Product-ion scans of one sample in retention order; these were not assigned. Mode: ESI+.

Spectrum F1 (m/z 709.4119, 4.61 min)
709.409; 999 / 466.207; 319 / 706.433; 214 / 705.405; 169 / 146.062; 160 / 706.392; 119 / 118.063; 102 / 198.189; 88 / 321.163; 88 / 707.416; 84

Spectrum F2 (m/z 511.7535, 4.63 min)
500.247; 999 / 500.750; 610 / 481.087; 195 / 501.252; 191 / 511.756; 127 / 279.038; 103 / 491.243; 78 / 425.096; 67 / 501.755; 55 / 502.249; 42

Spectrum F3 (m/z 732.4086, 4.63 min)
732.406; 999 / 466.209; 97 / 730.380; 94 / 146.060; 76 / 110.071; 49 / 285.134; 45 / 321.174; 45 / 156.075; 39 / 241.146; 33 / 440.227; 32

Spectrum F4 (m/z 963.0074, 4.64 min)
507.132; 999 / 331.101; 463 / 963.000; 414 / 445.129; 331 / 427.125; 140 / 129.055; 132 / 889.486; 116 / 415.126; 108 / 446.135; 92 / 733.829; 90

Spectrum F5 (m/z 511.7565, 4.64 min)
500.247; 999 / 500.750; 602 / 481.089; 175 / 279.040; 136 / 501.244; 115 / 491.243; 113 / 425.097; 94 / 511.750; 72 / 335.027; 66 / 501.753; 53

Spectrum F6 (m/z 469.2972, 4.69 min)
414.301; 999 / 415.303; 389 / 339.267; 276 / 432.312; 269 / 444.279; 189 / 201.163; 187 / 340.275; 181 / 426.266; 166 / 451.288; 158 / 453.255; 120

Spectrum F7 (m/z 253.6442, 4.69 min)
229.994; 999 / 245.147; 916 / 240.150; 725 / 81.070; 711 / 173.082; 547 / 217.121; 506 / 83.086; 479 / 150.006; 438 / 223.130; 424 / 135.114; 410

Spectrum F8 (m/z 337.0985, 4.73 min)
312.991; 999 / 314.165; 999 / 212.075; 939 / 167.028; 909 / 84.083; 879 / 161.138; 879 / 287.941; 848 / 226.132; 818 / 262.085; 818 / 264.244; 787

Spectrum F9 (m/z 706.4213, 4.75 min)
706.416; 999 / 704.404; 539 / 310.174; 494 / 146.062; 369 / 455.227; 193 / 336.152; 164 / 456.237; 140 / 101.106; 117 / 410.207; 117 / 151.106; 108

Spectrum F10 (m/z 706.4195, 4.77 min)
706.420; 999 / 310.180; 129 / 704.409; 116 / 455.234; 115 / 146.060; 106 / 397.250; 68 / 290.148; 55 / 273.121; 48 / 310.151; 46 / 224.199; 43

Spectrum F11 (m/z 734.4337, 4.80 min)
732.401; 999 / 165.979; 152 / 285.134; 141 / 379.254; 133 / 556.233; 130 / 715.056; 125 / 421.187; 113 / 669.999; 113 / 466.222; 100 / 622.028; 100

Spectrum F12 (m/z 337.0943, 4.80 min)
335.219; 999 / 220.064; 584 / 267.141; 538 / 255.923; 492 / 291.194; 492 / 143.998; 446 / 159.006; 430 / 320.145; 430 / 310.180; 415 / 81.068; 400

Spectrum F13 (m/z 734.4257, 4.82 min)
734.422; 999 / 732.409; 300 / 466.205; 96 / 732.308; 33 / 321.147; 26 / 436.195; 26 / 500.046; 26 / 224.198; 25 / 252.192; 24 / 467.210; 24

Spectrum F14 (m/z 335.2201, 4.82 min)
335.221; 999 / 333.194; 853 / 302.109; 393 / 135.115; 348 / 107.050; 337 / 260.009; 326 / 313.076; 314 / 282.141; 303 / 285.825; 303 / 279.236; 292

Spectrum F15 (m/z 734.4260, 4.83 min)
734.428; 999 / 732.407; 138 / 466.214; 99 / 146.059; 43 / 224.201; 41 / 285.136; 33 / 439.229; 33 / 732.149; 32 / 151.111; 31 / 438.210; 30

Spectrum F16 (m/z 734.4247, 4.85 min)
734.426; 999 / 732.417; 98 / 466.212; 41 / 224.203; 40 / 259.111; 36 / 205.052; 25 / 321.144; 22 / 240.115; 17 / 253.111; 17 / 438.210; 17

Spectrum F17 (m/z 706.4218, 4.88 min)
706.419; 999 / 310.175; 314 / 455.191; 195 / 146.060; 194 / 704.404; 157 / 455.229; 143 / 336.162; 113 / 456.204; 102 / 290.153; 86 / 224.201; 80

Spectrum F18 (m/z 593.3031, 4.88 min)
146.058; 999 / 593.303; 845 / 384.155; 696 / 203.081; 657 / 236.106; 515 / 282.108; 382 / 182.154; 354 / 355.198; 342 / 118.061; 314 / 210.151; 310

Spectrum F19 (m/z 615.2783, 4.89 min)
615.283; 999 / 452.214; 202 / 383.336; 109 / 587.279; 87 / 613.280; 79 / 365.321; 69 / 349.189; 46 / 295.154; 42 / 344.082; 40 / 218.201; 39

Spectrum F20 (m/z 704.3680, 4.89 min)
455.196; 999 / 310.180; 690 / 146.061; 650 / 224.203; 333 / 456.199; 277 / 245.125; 250 / 293.114; 245 / 273.122; 229 / 292.123; 202 / 118.065; 184

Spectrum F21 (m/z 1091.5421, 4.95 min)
1091.548; 999 / 507.134; 209 / 445.133; 92 / 331.100; 85 / 427.116; 53 / 1089.042; 53 / 127.039; 48 / 1089.540; 44 / 446.132; 40 / 1017.022; 39

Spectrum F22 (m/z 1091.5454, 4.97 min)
1091.546; 999 / 507.135; 297 / 445.124; 109 / 1089.037; 77 / 331.101; 70 / 427.131; 70 / 145.048; 60 / 945.488; 50 / 446.131; 49 / 508.136; 39

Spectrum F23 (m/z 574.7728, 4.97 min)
563.266; 999 / 563.762; 497 / 481.089; 316 / 279.035; 267 / 564.265; 213 / 127.041; 131 / 554.260; 106 / 133.103; 77 / 123.121; 76 / 189.009; 75

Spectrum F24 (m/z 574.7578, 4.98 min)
563.266; 999 / 563.772; 774 / 564.267; 308 / 564.770; 285 / 279.011; 217 / 481.093; 194 / 185.011; 185 / 477.231; 146 / 279.035; 134 / 203.018; 128

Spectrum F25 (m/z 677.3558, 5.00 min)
428.183; 999 / 429.186; 358 / 146.059; 312 / 677.352; 275 / 247.109; 234 / 282.111; 118 / 223.196; 99 / 118.064; 88 / 265.090; 73 / 222.182; 63

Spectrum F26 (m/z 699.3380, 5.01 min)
699.344; 999 / 659.513; 118 / 671.342; 115 / 697.301; 112 / 163.089; 100 / 241.100; 100 / 204.098; 97 / 136.073; 94 / 669.469; 94 / 672.835; 94

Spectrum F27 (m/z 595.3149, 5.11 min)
203.081; 999 / 595.317; 771 / 146.060; 427 / 212.164; 360 / 282.116; 321 / 120.080; 299 / 414.246; 270 / 204.090; 231 / 223.074; 180 / 236.107; 164

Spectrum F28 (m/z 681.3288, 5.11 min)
679.464; 999 / 120.078; 176 / 538.519; 169 / 597.163; 153 / 208.129; 130 / 524.143; 130 / 679.313; 127 / 679.411; 127 / 293.139; 124 / 330.658; 124

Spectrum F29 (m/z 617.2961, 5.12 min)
617.301; 999 / 540.016; 400 / 287.948; 333 / 274.930; 326 / 558.020; 276 / 246.920; 230 / 245.935; 209 / 247.933; 202 / 475.992; 202 / 573.772; 195

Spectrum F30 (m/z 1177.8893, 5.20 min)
357.280; 999 / 785.596; 327 / 358.283; 251 / 786.599; 178 / 375.290; 105 / 787.602; 49 / 339.269; 35 / 359.286; 34

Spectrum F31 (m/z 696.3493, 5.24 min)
474.203; 999 / 146.061; 796 / 293.127; 573 / 120.080; 441 / 475.211; 376 / 696.355; 290 / 329.150; 190 / 222.144; 169 / 357.276; 162 / 194.152; 144

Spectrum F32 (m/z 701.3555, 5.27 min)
701.356; 999 / 698.839; 141 / 297.075; 102 / 675.292; 102 / 146.060; 99 / 699.793; 99 / 581.288; 87 / 683.092; 87 / 542.501; 79 / 599.916; 79

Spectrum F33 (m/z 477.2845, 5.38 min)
335.258; 999 / 336.264; 420 / 458.265; 338 / 459.294; 179 / 477.283; 166 / 337.262; 125 / 363.099; 94 / 403.031; 89 / 185.141; 87 / 216.050; 87

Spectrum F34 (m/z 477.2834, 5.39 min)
335.259; 999 / 477.289; 529 / 458.268; 402 / 336.258; 362 / 304.261; 235 / 99.081; 160 / 433.242; 149 / 273.066; 145 / 431.297; 134 / 459.261; 127

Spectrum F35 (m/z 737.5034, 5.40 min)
737.508; 999 / 712.005; 130 / 645.322; 124 / 491.590; 118 / 430.022; 115 / 299.160; 106 / 439.763; 103 / 307.063; 100 / 734.440; 100 / 669.275; 97

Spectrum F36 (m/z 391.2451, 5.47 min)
391.246; 999 / 85.029; 126 / 240.900; 68 / 149.007; 60 / 369.016; 60 / 307.061; 59 / 358.118; 57 / 353.906; 52 / 380.019; 52 / 288.930; 50

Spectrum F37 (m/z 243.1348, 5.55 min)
243.136; 999 / 221.104; 68 / 222.985; 63 / 176.003; 57 / 135.964; 54 / 215.100; 52 / 215.996; 50 / 181.010; 45 / 217.075; 45 / 191.039; 43

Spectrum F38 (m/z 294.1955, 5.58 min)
203.112; 999 / 294.194; 756 / 223.051; 457 / 121.034; 260 / 112.027; 217 / 131.002; 217 / 275.154; 217 / 236.237; 110 / 149.012; 107 / 122.033; 104

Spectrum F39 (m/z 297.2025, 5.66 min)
297.206; 999 / 282.277; 460 / 295.224; 165 / 252.258; 119 / 279.233; 105 / 133.110; 89 / 185.871; 89 / 175.112; 80 / 256.246; 80 / 176.949; 78

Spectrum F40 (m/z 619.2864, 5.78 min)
540.008; 999 / 619.293; 620 / 349.964; 376 / 477.989; 330 / 475.990; 293 / 245.938; 275 / 393.972; 257 / 287.947; 239 / 413.977; 213 / 455.993; 189

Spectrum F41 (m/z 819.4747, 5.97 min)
421.235; 999 / 518.328; 949 / 422.236; 430 / 184.074; 351 / 313.281; 202 / 146.982; 168 / 519.309; 159 / 520.325; 150 / 414.737; 116 / 419.183; 104

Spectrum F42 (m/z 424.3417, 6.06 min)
424.342; 999 / 135.118; 197 / 184.075; 161 / 263.234; 161 / 361.271; 161 / 372.272; 141 / 245.226; 131 / 223.998; 102 / 165.162; 99 / 357.238; 99

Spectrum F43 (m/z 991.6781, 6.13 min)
496.342; 999 / 184.073; 635 / 991.681; 539 / 497.341; 185 / 104.107; 179 / 518.322; 73 / 478.330; 69 / 313.278; 60 / 459.251; 52 / 498.350; 48

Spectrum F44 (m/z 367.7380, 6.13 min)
277.155; 999 / 104.104; 414 / 184.076; 399 / 210.967; 373 / 286.169; 342 / 275.154; 238 / 124.999; 217 / 112.994; 212 / 228.978; 207 / 276.889; 202

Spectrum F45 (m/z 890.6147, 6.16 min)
518.323; 999 / 459.254; 310 / 519.326; 209 / 104.107; 113 / 460.256; 64 / 184.076; 61 / 86.099; 60 / 146.983; 54 / 515.329; 45 / 175.132; 40

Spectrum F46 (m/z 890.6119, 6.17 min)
518.326; 999 / 459.250; 283 / 519.331; 205 / 104.107; 196 / 117.090; 72 / 349.263; 53 / 520.324; 52 / 460.251; 46 / 184.073; 37 / 313.273; 36

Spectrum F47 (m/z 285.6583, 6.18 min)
184.073; 999 / 275.151; 966 / 156.044; 950 / 172.950; 852 / 276.877; 786 / 198.968; 770 / 210.971; 753 / 228.975; 688 / 267.846; 672 / 105.116; 606

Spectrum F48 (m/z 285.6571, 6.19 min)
167.050; 999 / 184.072; 938 / 148.977; 836 / 275.702; 775 / 104.110; 754 / 198.973; 734 / 260.964; 714 / 145.065; 652 / 148.090; 632 / 187.076; 632

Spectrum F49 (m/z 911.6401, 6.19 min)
911.633; 999 / 496.341; 177 / 104.104; 157 / 518.322; 136 / 437.197; 89 / 138.093; 68 / 632.331; 61 / 827.666; 57 / 907.662; 57 / 470.169; 54

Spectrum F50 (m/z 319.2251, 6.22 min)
319.225; 999 / 146.907; 128 / 277.158; 118 / 86.097; 110 / 161.021; 97 / 240.107; 89 / 231.152; 86 / 317.173; 86 / 188.927; 84 / 184.073; 76

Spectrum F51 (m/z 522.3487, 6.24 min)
184.074; 999 / 522.356; 621 / 520.339; 319 / 104.108; 257 / 519.326; 128 / 185.077; 90 / 124.998; 79 / 341.312; 65 / 504.347; 57 / 460.251; 40

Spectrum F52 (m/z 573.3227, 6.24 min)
313.275; 999 / 314.278; 242 / 555.293; 131 / 155.011; 63 / 393.242; 52 / 98.982; 42 / 261.037; 40 / 335.078; 36

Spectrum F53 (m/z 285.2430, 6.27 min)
285.244; 999 / 95.086; 122 / 242.279; 117 / 83.085; 114 / 136.126; 93 / 113.066; 88 / 184.072; 80 / 112.128; 77 / 122.104; 77 / 111.118; 74

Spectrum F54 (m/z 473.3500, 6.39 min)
473.347; 999 / 322.229; 446 / 322.730; 199 / 223.047; 131 / 342.742; 88 / 112.030; 83 / 357.238; 70 / 233.175; 65 / 285.241; 65 / 323.231; 65

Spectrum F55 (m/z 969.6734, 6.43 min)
969.667; 999 / 544.345; 165 / 104.106; 139 / 184.072; 126 / 965.708; 107 / 106.109; 97 / 695.859; 92 / 736.434; 84 / 453.213; 81 / 518.325; 81

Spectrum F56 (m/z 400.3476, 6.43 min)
85.029; 999 / 184.064; 301 / 366.826; 262 / 86.032; 254 / 115.968; 254 / 398.340; 246 / 357.169; 238 / 133.063; 198 / 196.964; 198 / 310.313; 198

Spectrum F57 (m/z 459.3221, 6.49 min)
459.323; 999 / 154.045; 351 / 329.154; 42 / 328.272; 41 / 339.061; 41 / 403.293; 41 / 212.959; 38 / 338.102; 38 / 420.969; 38 / 181.094; 37

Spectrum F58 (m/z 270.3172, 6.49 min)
270.317; 999 / 246.991; 121 / 211.078; 104 / 230.135; 95 / 81.066; 91 / 260.961; 85 / 254.207; 82 / 184.221; 78 / 258.010; 72 / 104.110; 69

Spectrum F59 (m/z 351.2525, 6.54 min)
351.254; 999 / 296.882; 54 / 151.101; 52 / 181.079; 48 / 349.185; 42 / 340.376; 39 / 299.086; 38 / 186.077; 36 / 265.201; 36 / 322.196; 36

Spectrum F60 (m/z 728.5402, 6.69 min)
377.268; 999 / 374.260; 290 / 378.271; 175 / 551.399; 136 / 374.761; 126 / 551.906; 56 / 375.261; 52 / 243.144; 43 / 337.205; 37

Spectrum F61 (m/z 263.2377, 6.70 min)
263.239; 999 / 245.228; 160 / 81.069; 136 / 137.135; 128 / 147.120; 115 / 95.084; 112 / 109.099; 112 / 236.874; 97 / 222.200; 94 / 107.083; 84

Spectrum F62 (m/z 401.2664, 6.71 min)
401.269; 999 / 399.311; 699 / 85.029; 73 / 284.050; 40 / 212.116; 39 / 262.889; 35 / 384.349; 30 / 342.179; 29 / 388.272; 29 / 399.213; 29

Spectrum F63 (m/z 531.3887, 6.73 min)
531.387; 999 / 337.208; 39 / 509.848; 38 / 474.281; 24 / 257.031; 24 / 111.081; 21 / 114.091; 21 / 124.998; 21 / 355.691; 21 / 149.058; 20

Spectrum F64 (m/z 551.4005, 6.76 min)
374.260; 999 / 374.762; 636 / 337.206; 309 / 375.265; 134 / 243.144; 95 / 375.762; 93 / 206.125; 89 / 197.123; 87 / 319.194; 59 / 149.014; 55

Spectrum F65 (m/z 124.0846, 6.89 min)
124.086; 999 / 80.050; 58

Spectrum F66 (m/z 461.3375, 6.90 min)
461.334; 999 / 154.049; 572 / 423.256; 129 / 341.179; 122 / 307.127; 115 / 283.040; 112 / 84.082; 108 / 122.026; 105 / 439.696; 105 / 231.061; 102

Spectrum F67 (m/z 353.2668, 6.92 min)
353.267; 999 / 331.309; 169 / 147.086; 112 / 331.347; 95 / 309.029; 79 / 95.082; 72 / 313.290; 72 / 91.061; 66 / 131.087; 61 / 234.043; 61

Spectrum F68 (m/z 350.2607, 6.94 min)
350.261; 999 / 112.029; 515 / 231.144; 371 / 223.051; 286 / 331.217; 221 / 313.208; 190 / 232.145; 165 / 130.999; 156 / 239.242; 133 / 167.025; 121

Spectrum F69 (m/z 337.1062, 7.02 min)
337.106; 999 / 84.082; 83 / 128.103; 75 / 181.203; 67 / 294.013; 63 / 181.082; 59 / 221.228; 57 / 284.728; 57 / 145.052; 55 / 181.130; 55

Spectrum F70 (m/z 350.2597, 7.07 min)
350.259; 999 / 313.277; 202 / 331.217; 149 / 239.241; 131 / 231.148; 100 / 131.002; 84 / 314.286; 76 / 112.029; 73 / 331.168; 63 / 313.204; 59

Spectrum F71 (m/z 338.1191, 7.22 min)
257.159; 999 / 336.286; 999 / 203.022; 963 / 191.185; 892 / 265.257; 749 / 129.059; 713 / 336.217; 713 / 278.175; 678 / 325.211; 642 / 225.030; 571

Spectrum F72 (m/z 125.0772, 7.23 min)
83.058; 999 / 95.087; 842

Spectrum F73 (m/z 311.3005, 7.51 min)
270.280; 999 / 271.285; 110 / 247.243; 85 / 309.114; 78 / 117.071; 51 / 191.182; 50 / 291.885; 50 / 81.071; 44 / 122.106; 42 / 126.122; 41

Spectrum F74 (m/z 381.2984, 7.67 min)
381.302; 999 / 109.103; 52 / 301.186; 38 / 322.169; 38 / 374.742; 38 / 359.257; 36 / 379.249; 36 / 379.281; 36 / 263.974; 35 / 338.261; 35

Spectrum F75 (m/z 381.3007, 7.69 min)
381.303; 999 / 109.101; 965 / 128.951; 173 / 127.111; 145 / 84.864; 130 / 196.117; 96 / 191.965; 93 / 367.161; 84 / 240.233; 77 / 366.333; 77

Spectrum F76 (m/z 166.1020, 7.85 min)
124.088; 999 / 84.040; 140 / 125.085; 92 / 120.078; 78 / 149.023; 75 / 121.084; 72 / 122.081; 60 / 120.056; 57 / 150.054; 48

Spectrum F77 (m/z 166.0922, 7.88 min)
124.086; 999 / 125.084; 236 / 120.082; 169 / 107.051; 89 / 151.012; 77 / 85.039; 68 / 124.139; 53 / 82.025; 50

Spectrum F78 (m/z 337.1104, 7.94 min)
200.955; 999 / 204.899; 761 / 271.135; 619 / 149.070; 595 / 140.078; 571 / 125.022; 547 / 335.160; 547 / 187.056; 523 / 319.148; 452 / 174.091; 428

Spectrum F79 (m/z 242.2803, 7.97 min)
143.084; 999 / 175.012; 758 / 200.907; 758 / 226.895; 758 / 107.969; 689 / 130.065; 586

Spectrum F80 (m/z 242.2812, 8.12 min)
242.282; 999 / 175.886; 189 / 162.903; 128 / 85.098; 80 / 110.063; 71 / 184.888; 69 / 166.990; 59 / 235.839; 54 / 205.119; 50 / 202.211; 38

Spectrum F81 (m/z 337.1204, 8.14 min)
298.312; 999 / 299.311; 262 / 309.911; 115 / 217.194; 95 / 233.037; 69 / 298.354; 66 / 80.945; 61 / 242.083; 56 / 177.077; 51 / 178.099; 51

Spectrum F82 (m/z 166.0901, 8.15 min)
124.086; 999 / 83.059; 157 / 125.075; 125 / 120.081; 80 / 123.091; 74 / 150.067; 74 / 126.065; 54 / 138.089; 48

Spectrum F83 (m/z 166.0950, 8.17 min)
166.097; 999 / 124.084; 494 / 149.088; 106 / 125.067; 85 / 85.038; 67

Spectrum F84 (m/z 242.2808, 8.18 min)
242.283; 999 / 184.890; 100 / 216.072; 55 / 201.135; 45

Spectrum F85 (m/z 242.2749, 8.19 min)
85.099; 999 / 172.092; 967 / 219.195; 548

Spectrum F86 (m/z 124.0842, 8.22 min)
124.086; 999 / 83.062; 19 / 120.972; 13 / 108.058; 11

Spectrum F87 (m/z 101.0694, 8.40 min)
101.071; 999 / 98.011; 104

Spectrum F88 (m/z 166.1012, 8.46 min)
166.098; 999 / 124.086; 527 / 120.079; 127 / 149.080; 87 / 108.054; 65 / 140.072; 63 / 148.087; 60 / 83.059; 54 / 125.089; 49 / 125.049; 42

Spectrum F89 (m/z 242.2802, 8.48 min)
242.284; 999 / 90.974; 125 / 163.113; 80 / 85.100; 65 / 116.971; 59 / 159.060; 53 / 184.875; 50

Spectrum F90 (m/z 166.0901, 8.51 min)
124.086; 999 / 125.083; 173 / 84.054; 79 / 107.972; 71 / 120.084; 45

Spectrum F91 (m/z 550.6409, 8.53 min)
298.350; 999 / 190.900; 553 / 296.328; 553 / 87.045; 524 / 545.269; 407 / 299.314; 378 / 233.232; 359 / 547.414; 349 / 428.432; 330 / 210.139; 320

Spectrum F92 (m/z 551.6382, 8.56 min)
551.634; 999 / 298.346; 118 / 80.946; 78 / 299.354; 60 / 398.301; 60 / 510.961; 55 / 241.050; 50 / 308.823; 48 / 501.331; 48 / 99.080; 47

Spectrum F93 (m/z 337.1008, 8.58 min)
337.105; 999 / 318.887; 65 / 323.147; 53 / 198.183; 51 / 308.904; 51 / 335.180; 51 / 251.017; 49 / 165.057; 47 / 303.298; 47 / 321.322; 47

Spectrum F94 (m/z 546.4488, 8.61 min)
546.454; 999 / 487.286; 716 / 264.093; 567 / 298.351; 552 / 82.947; 522 / 502.031; 507 / 204.162; 462 / 162.113; 447 / 166.063; 447 / 175.096; 447

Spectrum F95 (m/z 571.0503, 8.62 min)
571.055; 999 / 300.290; 173 / 568.565; 142 / 553.424; 83 / 282.277; 79 / 312.327; 63 / 117.093; 61 / 187.131; 53 / 162.911; 52 / 153.113; 48

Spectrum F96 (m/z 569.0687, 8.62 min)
282.280; 999 / 300.287; 934 / 283.284; 688 / 324.808; 636 / 566.613; 558 / 117.091; 506 / 159.140; 506 / 184.884; 493 / 481.264; 480 / 331.672; 454

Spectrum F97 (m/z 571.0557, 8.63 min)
571.057; 999 / 568.557; 301 / 300.290; 118 / 346.786; 89 / 233.177; 85 / 175.131; 83 / 184.889; 72 / 569.460; 68 / 301.295; 66 / 568.421; 65

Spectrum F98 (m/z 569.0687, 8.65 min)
282.284; 999 / 264.266; 683 / 157.122; 540 / 300.293; 520 / 107.967; 500 / 247.833; 388 / 310.292; 367 / 344.917; 367 / 187.020; 316 / 199.017; 316

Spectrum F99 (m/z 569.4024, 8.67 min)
566.568; 999 / 226.952; 628 / 282.278; 566 / 117.083; 484 / 300.295; 484 / 312.332; 432 / 270.280; 422 / 175.133; 391 / 112.072; 381 / 184.887; 381

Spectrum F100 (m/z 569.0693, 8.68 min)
284.813; 999 / 186.119; 677 / 247.828; 599 / 282.300; 533 / 353.807; 488 / 298.290; 466 / 116.109; 422 / 566.635; 422 / 564.713; 400 / 300.290; 377

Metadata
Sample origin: Homo sapiens
Instrument: impact
Material: feces
Time: day 12
Method: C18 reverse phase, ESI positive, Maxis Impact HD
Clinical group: healthy
Extract: ethanol-water (9:1)
Dataset: Malawi Legume Study
Accession: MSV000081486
